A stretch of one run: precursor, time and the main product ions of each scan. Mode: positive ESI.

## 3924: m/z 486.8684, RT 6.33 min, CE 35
      mass      Abund
=====================
  350.8930        100
   90.9765         96
  220.9350         61
  282.9048         45
  427.3587         32
  246.0951         29
  138.1274         29
   84.0640         28
  263.2966         28
  169.1960         27
  324.2409         25

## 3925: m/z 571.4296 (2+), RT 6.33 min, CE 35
      mass      Abund
=====================
  133.0858        100
  173.4613         94
  555.4389         55
  177.1122         34
  134.0894         30
  573.3643         30
  373.2329         20
  371.2271         17
  221.1388         17
  372.2326         14
  252.1672         13
  563.9213         13
  117.0910         12
  292.3990         12
  178.1149         12
  363.7937         12
  351.1878         11
  278.8577         11

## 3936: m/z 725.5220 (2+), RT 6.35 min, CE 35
      mass      Abund
=====================
  543.4958        100
  667.4891         85
  133.0860         43
  173.4569         43
  177.1123         23
  173.4665         20
  146.9818         15
  542.4919         14
  727.5671         14
  718.0123         10
  718.5154          9
  134.0894          9
  668.4883          9
  666.4850          8
  341.3424          7
  252.1681          7
  221.1386          7
  544.4994          6

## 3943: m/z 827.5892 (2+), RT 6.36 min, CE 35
      mass      Abund
=====================
  173.4635        100
  827.5931         82
  184.0732         51
  725.5574         28
  809.5889         27
 1476.1045         23
  739.5076         23
  858.3993         23
  658.4756         21
  511.8753         21
  557.0901         20
  173.4543         20
 1477.0087         20
 1476.7924         19
  780.2502         18
  213.3706         18
  230.0824         16
  325.1861         16

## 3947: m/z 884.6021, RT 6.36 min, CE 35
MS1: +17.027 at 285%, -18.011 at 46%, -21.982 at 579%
      mass      Abund
=====================
  884.6069        100
  722.5528          6
  227.2000          5
  725.4477          3
  336.9348          2
  684.0009          2
  310.1246          2
  412.9955          2
  771.5968          2
  153.1617          2
  136.9112          1
  150.1512          1
  115.9601          1
  104.1067          1
  103.8703          1
   98.0849          1

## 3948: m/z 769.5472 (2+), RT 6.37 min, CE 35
      mass      Abund
=====================
  133.0858        100
  177.1121         57
  173.4564         48
  173.4659         33
  221.1387         29
  761.5345         20
  199.1255         16
  769.5497         15
  341.3420         14
  265.1647         11
 1048.6444         11
  309.1911         11
  243.1520         10
 1446.0975         10
  131.0706          9
  916.5621          8
  247.5593          8
  702.8760          7

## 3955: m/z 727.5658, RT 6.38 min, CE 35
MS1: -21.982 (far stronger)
      mass      Abund
=====================
  727.5698        100
  668.4958         89
  544.5023         58
  543.4992         19
  146.9829         17
  667.4924         15
   86.0970         13
  542.4963          9
   89.0603          4
   87.1001          3
  133.0867          3
  504.5071          3
  177.1133          3

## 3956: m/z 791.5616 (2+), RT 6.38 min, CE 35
      mass      Abund
=====================
  725.5571        100
  542.4908         51
  666.4837         50
  173.4615          7
  861.4739          4
  146.9815          4

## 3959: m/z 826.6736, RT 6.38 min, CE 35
      mass      Abund
=====================
  726.5587        100
  667.4902         74
  666.4827         64
  812.6537         61
  812.4547         57
  713.4457         56
  272.1211         53
  358.2732         52
  543.4935         50
  345.7438         46
  123.0185         43
  115.0611         31

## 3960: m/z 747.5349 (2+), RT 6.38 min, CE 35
      mass      Abund
=====================
  133.0858        100
  173.4566         99
  173.4662         56
  184.0733         55
  177.1121         55
  221.1381         33
  730.5402         30
  385.3684         29
  341.3415         24
  739.5223         18
  134.0894         17
  644.6111         17
  649.5444         17
 1086.1250         17
  552.0928         17
  644.5489         17
  450.2897         16
  351.5510         16

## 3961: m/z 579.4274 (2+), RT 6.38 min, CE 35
      mass      Abund
=====================
  173.4600        100
  133.0859         65
  177.1122         35
  221.1385         19
  199.1252         13
  903.3787          8
  451.6449          8
  229.2774          7
  482.5206          7
  117.0907          7
  176.0411          7
  616.2427          7
  210.7153          7
  164.1490          7
  276.6262          7
  301.5285          7
  134.0891          6
  126.8930          5

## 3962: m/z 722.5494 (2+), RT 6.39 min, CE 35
      mass      Abund
=====================
  722.5490        100
  502.4994         26
  865.5146         20
  693.0124         19
  520.5098         15
  280.2636         14
  184.0733         12
  682.4492         11
  693.5132          7
  652.4378          7
  264.2687          7
  462.7988          6
  806.4406          4
  173.4592          4
  418.2039          4
  503.5028          3
  866.5181          3
  346.0135          3

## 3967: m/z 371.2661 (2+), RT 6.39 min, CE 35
      mass      Abund
=====================
  371.2654        100
  362.2598         68
  198.9678         34
  173.4595         28
  264.2687         26
  362.7615         18
  180.9570         14
  240.0309         12
  418.2033         10
  184.0732          9
  540.4448          9
  243.6370          7
  129.5242          7
  216.9781          6
  239.1419          6
  162.9468          5
  258.0406          5
  138.5295          4

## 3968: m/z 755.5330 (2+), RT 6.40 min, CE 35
      mass      Abund
=====================
  787.5274        100
  725.5577         60
  788.5304         52
  444.2197         45
  542.4914         43
  666.4840         42
  726.5604         24
  667.4879         20
  543.4955         16
  682.4492         15
  652.4372         15
  173.4584         14
  198.9682         13
  704.0043         10
  445.2234         10
  502.4988          9
  503.2931          8
  723.0485          7

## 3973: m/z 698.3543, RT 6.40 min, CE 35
      mass      Abund
=====================
  311.2973        100
  451.7541         77
  381.8694         75
  251.9574         69
  207.0819         69
  675.7357         67
  140.1127         64
   98.8859         61

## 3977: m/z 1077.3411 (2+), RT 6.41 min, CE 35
      mass      Abund
=====================
  725.5576        100
  542.4911         70
  666.4841         62
  726.5611         39
  543.4949         21
  667.4870         21
 1428.1244         17
 1429.1271         15
  173.4592         10
  727.5640          3

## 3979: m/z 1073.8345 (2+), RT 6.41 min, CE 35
      mass      Abund
=====================
 1073.8318        100
  722.5491         61
  723.0508         59
  502.4991         51
  865.5142         48
  520.5096         32
  173.4592         24
  866.5178         20
  280.2635         19
  184.0733         18
  503.5021         16
  462.7988         16
  723.5529         14
  682.4492         13
  264.2686         13
  521.5133         12
  652.4376         11
  463.3003         10

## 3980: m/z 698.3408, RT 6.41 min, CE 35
      mass      Abund
=====================
  623.8951        100
  203.0976         87
  192.1258         78
  237.8326         73

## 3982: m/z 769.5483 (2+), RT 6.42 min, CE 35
      mass      Abund
=====================
  133.0859        100
  173.4643         67
  177.1122         44
  221.1385         31
  173.4548         28
  769.5440         27
  341.3420         20
  385.3705         18
  327.2021         14
  265.1641         14
  283.1758         14
 1212.8835         13
 1257.9011         13
  377.8080         13
  397.2424         11
  810.6708         10
  386.3751         10
 1092.6689         10

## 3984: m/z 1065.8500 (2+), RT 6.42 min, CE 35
      mass      Abund
=====================
  184.0735        100
  725.5574         61
  542.4913         44
  666.4839         39
 1428.1216         28
  703.5756         22
  173.4585         19
 1429.1261         12
  726.5615         11
 1406.1376          7
  543.4948          6
  667.4858          5
 1407.1558          3
  704.5797          3

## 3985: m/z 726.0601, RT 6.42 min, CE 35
      mass      Abund
=====================
  666.4892        100
  542.4954         68
  667.4927         22
  146.9828         16
   86.0970         15
  543.4989         12
   89.0603          4
  133.0870          4
  280.2660          3

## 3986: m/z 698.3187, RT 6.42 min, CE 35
      mass      Abund
=====================
   89.0600        100
  678.8747         94
  311.2958         88
  680.9601         87
  177.1139         85
  228.8918         79
   93.9693         78
  189.1477         70
  140.1718         67
  150.0515         63

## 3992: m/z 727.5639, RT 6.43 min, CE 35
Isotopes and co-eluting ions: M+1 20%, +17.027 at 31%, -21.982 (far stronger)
      mass      Abund
=====================
  727.5696        100
  668.4960         94
  544.5027         56
  543.4990         18
  667.4934         17
   86.0970         13
  146.9829         13
  542.4958          7
   87.1003          3

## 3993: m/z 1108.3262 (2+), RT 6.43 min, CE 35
      mass      Abund
=====================
  725.5574        100
  542.4908         81
  666.4836         78
  726.5605         49
 1385.0117         36
 1386.0150         32
  667.4875         28
 1490.0919         24
  543.4948         21
 1444.0852         21
 1445.0916         20
  173.4638         20
  787.5267         18
  682.4484         15
 1491.0990         15
  444.2191         12
  865.5147         11
  788.5309         11

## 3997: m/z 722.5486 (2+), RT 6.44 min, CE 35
      mass      Abund
=====================
  722.5469        100
  502.4981         21
  865.5121         20
  184.0730         19
  693.0099         18
  520.5081         14
  280.2632         11
  173.4628          9
  682.4464          8
  693.5115          7
  264.2683          6
  652.4365          6
  462.7977          5
  866.5150          3
  806.4392          3
  638.4220          3
  185.0766          3
  346.0121          2

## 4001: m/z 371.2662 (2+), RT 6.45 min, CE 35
      mass      Abund
=====================
  371.2654        100
  362.2600         54
  198.9678         31
  264.2686         22
  173.4605         16
  240.0309         10
  362.7615         10
  418.2045          9
  540.4465          9
  180.9572          9
  243.6361          7
  216.9783          5
  129.5242          5
  104.1068          5
  184.0733          5
   86.0963          5
  258.0414          4
  138.5296          4

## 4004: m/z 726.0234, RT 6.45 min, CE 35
      mass      Abund
=====================
  542.4957        100
  666.4894         88
  146.9828         22
   86.0970         21
  667.4926         18
  543.4988         17
  502.5035          6
   89.0603          5
  280.2663          4

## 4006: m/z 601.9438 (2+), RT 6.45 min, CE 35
      mass      Abund
=====================
  173.4620        100
  133.0858         46
  177.1121         31
  221.1387         14
  134.0891         10
  585.4484          7
  417.2593          7
 1009.7411          7
  284.1781          6
  889.3361          6
  441.9110          6
 1126.9456          6
  921.6842          6
  641.5303          6
  725.6121          6
  955.0032          6
  288.7881          6
 1058.8317          6

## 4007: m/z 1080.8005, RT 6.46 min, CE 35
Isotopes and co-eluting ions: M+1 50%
      mass      Abund
=====================
  133.0860        100
  184.0733         62
  776.7865         46
  667.4843         45
  850.5562         42
  643.6238         40
  184.9373         36
  326.1229         36
  130.0900         25
  106.9060         20

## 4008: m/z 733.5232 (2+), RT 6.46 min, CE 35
      mass      Abund
=====================
  184.0735        100
  133.0859         48
  177.1122         25
  185.0768         13
  716.5279         13
  173.4648         12
  221.1386         11
  147.3574          8
  548.3383          7
  173.4554          6
  313.3109          6
  341.7783          5
 1004.6299          5
 1184.8553          4
  124.9998          4
  725.0074          4
 1228.8760          4
  327.2015          4

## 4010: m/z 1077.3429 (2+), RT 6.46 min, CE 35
      mass      Abund
=====================
  725.5571        100
  542.4908         61
  666.4836         57
  726.5609         40
  173.4601         25
  543.4940         22
  667.4869         19
 1428.1212         18
 1429.1240         17
 1430.1309          4
  727.5634          4
  502.4998          3

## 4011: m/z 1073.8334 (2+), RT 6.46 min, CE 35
      mass      Abund
=====================
 1073.8307        100
  722.5483         78
  723.0505         66
  865.5136         54
  502.4990         54
  173.4583         44
  520.5095         37
  866.5170         26
  280.2635         22
  682.4500         18
  723.5524         18
  462.7990         17
  503.5031         16
  184.0732         13
  264.2686         13
  521.5126         11
  198.0888         11
  806.4424         10

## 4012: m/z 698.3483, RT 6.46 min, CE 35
      mass      Abund
=====================
  580.1171        100
  525.6810         97
  128.1191         93
  534.1548         85
  188.7989         82
  415.8349         77

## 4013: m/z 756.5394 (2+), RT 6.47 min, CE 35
      mass      Abund
=====================
  787.5270        100
  725.5576         65
  542.4910         52
  444.2194         45
  788.5306         45
  666.4843         45
  173.4630         40
  726.5612         26
  543.4945         18
  667.4875         16
  652.4406         14
  445.2220         13
  198.9680         11
  682.4470         11
  704.5046         11
  502.4984         10
  180.9570         10
  734.0422          9

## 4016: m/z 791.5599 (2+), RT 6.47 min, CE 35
      mass      Abund
=====================
  725.5573        100
  542.4909         53
  666.4836         45
  173.4633         10
  146.9814          5
  793.5162          4
  861.4711          4

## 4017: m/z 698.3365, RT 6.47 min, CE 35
      mass      Abund
=====================
  311.2970        100
  602.7929         77
  259.1716         74
   89.0600         72
  209.9592         68
  403.4416         63
  561.9925         62
  536.5280         61
  273.8902         58

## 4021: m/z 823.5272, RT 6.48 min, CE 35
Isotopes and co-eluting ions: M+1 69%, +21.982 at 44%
      mass      Abund
=====================
  726.5605        100
  667.4872         41
  543.4947         39
  542.4913         28
  666.4854         24
  725.5569         17
  184.0735         13
  104.1068          9
  809.5090          8
  787.5267          7
  801.4982          6
  512.4104          5
  146.9818          5
  474.3278          5
  329.1769          5
  246.0311          5
  266.1517          5
  281.7821          4

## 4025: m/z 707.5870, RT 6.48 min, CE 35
      mass      Abund
=====================
  184.0748        100
  186.0793         54
  185.0782         52
   86.0969         17
  187.0826         15
  125.0007          6
  707.5895          5
   87.1003          5
  127.0048          4
  188.0838          3

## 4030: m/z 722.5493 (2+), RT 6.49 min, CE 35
      mass      Abund
=====================
  722.5480        100
  184.0732         69
  502.4989         52
  865.5130         43
  520.5091         30
  693.0110         27
  280.2635         27
  693.5136         25
  173.4580         24
  682.4476         19
  503.5014         18
  866.5157         17
  264.2686         14
  521.5123         13
  185.0766         12
  652.4378         10
  462.7994         10
  346.0131          9

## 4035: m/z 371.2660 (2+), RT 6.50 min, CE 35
      mass      Abund
=====================
  371.2658        100
  362.2602         63
  173.4637         37
  198.9680         37
  264.2687         30
  173.4550         19
  362.7611         17
  216.9779         14
  147.0650         14
  540.4450         13
  180.9572         12
  184.0734          9
  129.0546          9
  138.5299          9
  240.0311          8
  418.2027          8
  227.1281          8
  101.0594          7

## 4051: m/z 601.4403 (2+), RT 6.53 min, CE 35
      mass      Abund
=====================
  173.4576        100
  133.0858         97
  177.1120         36
  173.4664         35
  199.1249         26
  221.1381         25
  417.2607         20
  313.3125         16
  178.1155         16
  199.6267         15
  481.3068         15
  377.2209         14
  257.8069         14
  419.1074         14
  117.0909         13
  848.9498         12
  348.6039         12
  364.4571         12

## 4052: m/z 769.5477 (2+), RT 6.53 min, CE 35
      mass      Abund
=====================
  133.0858        100
  177.1121         47
  221.1384         35
  173.4653         33
  173.4556         30
  199.1252         20
  341.3413         17
  769.5460         17
 1168.8547         12
 1136.7012         10
 1344.9496         10
  131.0706          9
  309.1911          9
 1300.9359          9
  229.6519          9
  265.1651          8
  961.5925          8
  441.2718          8

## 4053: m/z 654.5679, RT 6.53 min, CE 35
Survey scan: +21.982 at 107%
      mass      Abund
=====================
  311.2949        100
  601.5194         98
   89.0594         74
  619.5232         63
   87.0439         57
   81.0698         52
  595.8089         41
  528.7542         40
  177.1270         39

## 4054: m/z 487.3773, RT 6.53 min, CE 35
      mass      Abund
=====================
  350.8939        100
  427.3572         83
   90.9766         81
  165.0912         79
  230.8474         63
  179.0703         61
  326.0405         56
  441.5253         55
  351.3705         49
  158.0620         48

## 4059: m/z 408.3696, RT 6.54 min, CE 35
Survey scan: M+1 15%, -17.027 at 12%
      mass      Abund
=====================
  195.1226        100
   89.0597         70
   80.9476         64
   71.0855         56
  340.8642         50
  103.0390         50
  348.0952         49
  354.6529         47
  374.3018         44
  204.7944         42
  341.9436         41
   89.0483         37

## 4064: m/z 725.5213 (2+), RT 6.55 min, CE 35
      mass      Abund
=====================
  727.5637        100
  173.4586         80
  668.4895         40
  544.4977         34
  133.0860         23
  146.9818          9
  463.0946          9
  266.7974          9
  517.6605          8
  378.8314          8
  256.2751          8
  480.5065          7
  173.3458          7
  172.2375          7
  140.8664          7
  333.8752          7
  143.9676          7
  135.1900          6

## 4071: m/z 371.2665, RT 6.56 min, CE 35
      mass      Abund
=====================
  362.2613        100
  147.0653         97
  129.0547         77
  101.0598         76
  198.9677         71
  371.2665         60
  111.0440         52
   71.0855         46
  329.2339         39
  139.1033         39
  302.2883         38
   74.9628         36
  294.7826         36

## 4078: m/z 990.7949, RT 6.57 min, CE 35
      mass      Abund
=====================
  277.2164        100
  274.0146         68
  688.7776         67
  250.0308         67
  625.5005         67
  615.5015         63
  340.1183         61
  466.8980         60
  507.1397         58
  627.6255         57
  181.9476         56
  198.2431         55
  160.9913         53
  134.0381         49
  128.0423         45
  116.0941         41
  119.9940         37

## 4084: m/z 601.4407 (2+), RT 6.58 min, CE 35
      mass      Abund
=====================
  173.4623        100
  133.0860         68
  177.1122         44
  147.3605         43
  417.2612         26
  147.3500         25
  416.2616         19
  147.3703         18
  585.4514         18
  493.5282         17
  147.3410         17
  792.7064         16
  229.6518         16
  134.0894         16
  356.1405         15
  147.3806         15
  214.3960         15
  243.6523         14

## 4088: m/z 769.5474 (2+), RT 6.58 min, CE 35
      mass      Abund
=====================
  133.0859        100
  177.1122         51
  173.4628         41
  221.1384         31
  769.5456         28
  147.3614         18
  385.3697         17
  147.3508         15
  199.1258         15
 1257.9094         15
  341.3419         14
  761.0372         11
 1124.8187         11
  283.1751         11
  761.5350         11
  131.0706         10
  199.6278         10
  175.0971          9

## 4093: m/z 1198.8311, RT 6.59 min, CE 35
      mass      Abund
=====================
  219.1747        100
  677.3629         85
  565.2347         77
  734.4262         74
  621.2959         74
  564.2303         73
  733.4189         66
  164.1151         60
  676.3622         58
  163.1113         56
  731.3008         53
  788.3611         47
  566.2392         46
  655.0519         44
  220.1788         43
  660.3896         40
 1143.0946         39
  262.7324         38

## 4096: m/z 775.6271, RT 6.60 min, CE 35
      mass      Abund
=====================
  763.2563        100
  133.0861         99
  354.3531         95
  255.2308         95
  180.8572         83
  275.7903         80
  149.9431         73
  254.0459         71
   89.0596         68
  109.1140         59
  126.1678         54
   99.0508         43
   97.8738         39
   88.9014         37
   85.9234         32

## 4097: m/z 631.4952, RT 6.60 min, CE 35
      mass      Abund
=====================
  631.4912        100
   89.0597         30
  133.0861         29
  340.1475         18
  361.1177         17
  160.0092         16
   94.0530         15
  232.2544         15
  249.8595         13

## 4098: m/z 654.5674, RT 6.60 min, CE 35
      mass      Abund
=====================
  311.2953        100
  601.5195         78
  341.3057         57
  133.0861         49
  335.2593         44
  339.2906         41
  591.4953         35
   89.0598         33
  409.3434         33
  550.2090         30
  555.2700         30
  316.7747         29
  496.2694         29
  340.2103         28

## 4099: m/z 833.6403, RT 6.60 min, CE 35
      mass      Abund
=====================
  833.6377        100
   89.0596         78
  133.0859         59
  825.0211         38
  414.1517         36
  826.6032         36
  434.9164         36
  498.7896         35
  177.1120         33
  285.2372         30
  156.8443         30
  104.1169         24

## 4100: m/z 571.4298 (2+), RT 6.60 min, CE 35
      mass      Abund
=====================
  133.0859        100
  173.4600         95
  555.4368         49
  147.3537         40
  373.2345         34
  147.3637         33
  573.3632         32
  371.2293         31
  177.1123         23
  372.2314         22
  147.3750         17
  563.9199         17
  134.0892         16
  914.7359         16
  147.3437         15
  178.1154         15
  221.1390         15
  697.4429         15

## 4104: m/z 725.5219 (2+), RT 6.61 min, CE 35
      mass      Abund
=====================
  173.4632        100
  133.0859         72
  667.4854         32
  177.1119         25
  543.4944         23
  173.4538         16
  625.3931         14
  727.0261         13
 1126.8324         12
  385.3696         12
  454.8503         11
  386.3709         10
  397.2435         10
 1125.8451         10
  369.7828         10
  636.6232         10
  264.2701          9
  517.2828          9

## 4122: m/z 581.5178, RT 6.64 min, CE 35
      mass      Abund
=====================
   89.0597        100
  133.0860         50
  303.2297         44
  410.0294         40
  513.3054         40
  434.4771         39
  425.9252         36
  194.1197         35
  106.1207         34

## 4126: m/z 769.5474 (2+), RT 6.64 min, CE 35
      mass      Abund
=====================
  133.0858        100
  177.1122         67
  173.4643         53
  769.5468         38
  221.1386         34
  173.4549         23
  199.1254         20
  341.3427         18
  283.1755         15
  960.5909         14
  355.7922         14
 1301.9380         12
 1048.6504         12
  634.8917         11
  872.5438         11
  175.0970         11
  243.1522         10
  265.1652         10

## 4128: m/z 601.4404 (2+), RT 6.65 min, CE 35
      mass      Abund
=====================
  133.0859        100
  173.4573         95
  177.1121         32
  173.4666         32
  815.6049         14
  948.6809         14
  764.3793         14
  417.2582         14
  593.4319         12
  509.6916         12
  577.1304         11
  134.0891         11
  362.8446         11
  221.1386         11
  416.2575         11
  117.0910         11
  328.6171         11
  349.2791         10

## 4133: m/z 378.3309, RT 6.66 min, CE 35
      mass      Abund
=====================
   89.0597        100
  151.0965         82
   71.0855         70
   73.0283         53
  133.0858         44
  195.1222         44
   65.8978         28

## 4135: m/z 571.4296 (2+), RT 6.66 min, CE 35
      mass      Abund
=====================
  133.0860        100
  173.4586         89
  555.4376         48
  177.1123         38
  573.3633         34
  373.2352         25
  221.1386         22
  134.0893         20
  222.1415         17
  906.7015         14
  612.9198         12
 1080.0201         11
  799.2296         11
  190.1437         11
  178.1148         11
  508.1406         10
  199.1253         10
  258.9720         10

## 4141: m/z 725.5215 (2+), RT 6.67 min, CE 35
      mass      Abund
=====================
  173.4608        100
  133.0859         24
  727.0311         11
  177.1126          9
  439.6104          9
 1010.9595          9
  770.0253          9
  262.8733          8
  484.8032          8
  245.8855          7
  189.1786          7
  227.3030          7
  154.7585          6
  128.3641          6
  130.9737          6
  287.1290          6
  132.6182          6
  150.2778          6

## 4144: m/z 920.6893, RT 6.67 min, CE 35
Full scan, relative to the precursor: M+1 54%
      mass      Abund
=====================
  133.0861        100
  904.6642         93
  801.9504         83
  288.7947         82
  825.8820         77
  276.9253         74
  618.1116         72
  339.1301         72
  497.0348         71
  210.8425         69
  177.1117         69
  160.2059         67
  315.3778         63
  209.9038         58
  222.9444         58
  119.1264         56

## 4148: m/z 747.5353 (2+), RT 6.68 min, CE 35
      mass      Abund
=====================
  133.0859        100
  173.4602         87
  177.1123         59
  147.3609         33
  749.0388         32
  731.5432         25
  147.3513         24
  221.1386         23
  134.0894         23
  147.3407         19
  147.3318         17
  342.3459         15
 1144.7292         14
  199.6265         14
  290.6165         13
 1441.2797         13
  147.3707         13
 1082.7935         13

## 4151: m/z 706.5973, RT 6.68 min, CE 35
      mass      Abund
=====================
  184.0748        100
  185.0780         27
  341.3078         19
  643.5333         18
  186.0792         16
  345.8882         15
  353.2230         14
  295.3618         13
  143.1734         12
  681.5089         12
   89.0601         12
  554.7885         12
  174.9490         12
  409.4635         12
  231.8384         12
  188.8518         11
  148.1266         11
   92.9481         11

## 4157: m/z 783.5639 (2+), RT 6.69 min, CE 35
      mass      Abund
=====================
  184.0735        100
  173.4581         36
  173.4681          5
  383.2448          5
  493.3911          4
  366.7740          4
 1184.4723          4
  446.1653          4
  626.5543          3
  236.3021          3

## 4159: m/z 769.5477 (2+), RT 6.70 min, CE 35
      mass      Abund
=====================
  133.0858        100
  173.4576         76
  177.1122         57
  769.5461         30
  221.1384         28
  173.4671         25
  341.3414         20
  385.3680         20
  761.0313         16
  199.1254         14
  353.2177         14
  960.5951         13
  309.1918         12
 1124.8232         11
 1388.9932         11
  386.3700         11
  397.2443         10
  131.0700         10

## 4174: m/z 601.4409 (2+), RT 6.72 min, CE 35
      mass      Abund
=====================
  173.4622        100
  133.0858         83
  177.1121         30
 1009.7459         13
  221.1388         13
  283.1750         13
  434.0682         11
  353.2182         11
  313.3110         10
  817.0525         10
  415.2557         10
  414.8590          9
  957.5945          9
  649.3953          9
  199.1250          9
  134.0892          9
  753.9256          9
  417.2593          9

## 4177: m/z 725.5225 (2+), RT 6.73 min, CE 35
      mass      Abund
=====================
  173.4604        100
  133.0859         68
  177.1121         33
  727.0264         22
  221.1385         18
  543.4949         12
  718.0078         11
  385.3680         11
  341.3422         11
  460.2879         10
  727.5736         10
 1126.8323         10
  880.9830         10
  131.0704         10
  534.8826          9
 1258.9125          9
  134.0895          8
  351.1057          8

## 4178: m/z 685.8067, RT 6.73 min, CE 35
      mass      Abund
=====================
   89.0596        100
  133.0861         77
  531.7334         30
  492.0741         29
  582.3330         29
  177.1120         27
  486.6845         25
  151.0941         25

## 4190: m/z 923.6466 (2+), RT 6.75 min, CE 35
      mass      Abund
=====================
  173.4617        100
  564.5074         84
  299.2585         59
  340.2932         57
  339.2902         54
  563.5046         50
  300.2616         49
  221.1378         21
 1501.5012         19
  935.2595         17
 1552.7612         16
  726.8788         16
  244.6849         15
  177.1122         15
  456.7205         15
  264.5125         14
  367.1937         14
 1154.3822         14

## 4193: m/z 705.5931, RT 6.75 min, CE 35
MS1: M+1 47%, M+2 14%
      mass      Abund
=====================
  184.0747        100
   86.0970          8
  125.0007          7
  705.5965          5

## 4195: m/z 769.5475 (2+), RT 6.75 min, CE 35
      mass      Abund
=====================
  173.4592        100
  133.0858         52
  177.1120         30
  761.5334         19
  341.3411         17
  769.5495         14
  553.1536         10
  265.1650          9
  479.2260          9
  560.8683          8
  520.7222          8
  367.6658          8
  154.5671          8
  325.6132          8
  221.1383          8
  959.6171          8
  131.0701          8
  204.0175          7

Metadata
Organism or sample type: Homo sapiens
Mass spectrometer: Obitrap ID-X Tribrid
Sample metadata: method: reversed-phase C18, positive ESI, lipidomics; material: tibial bone; time: 2-10 days (fresh, pre-placement); decomposition stage: Fresh; clinical group: deceased body donor
Dataset: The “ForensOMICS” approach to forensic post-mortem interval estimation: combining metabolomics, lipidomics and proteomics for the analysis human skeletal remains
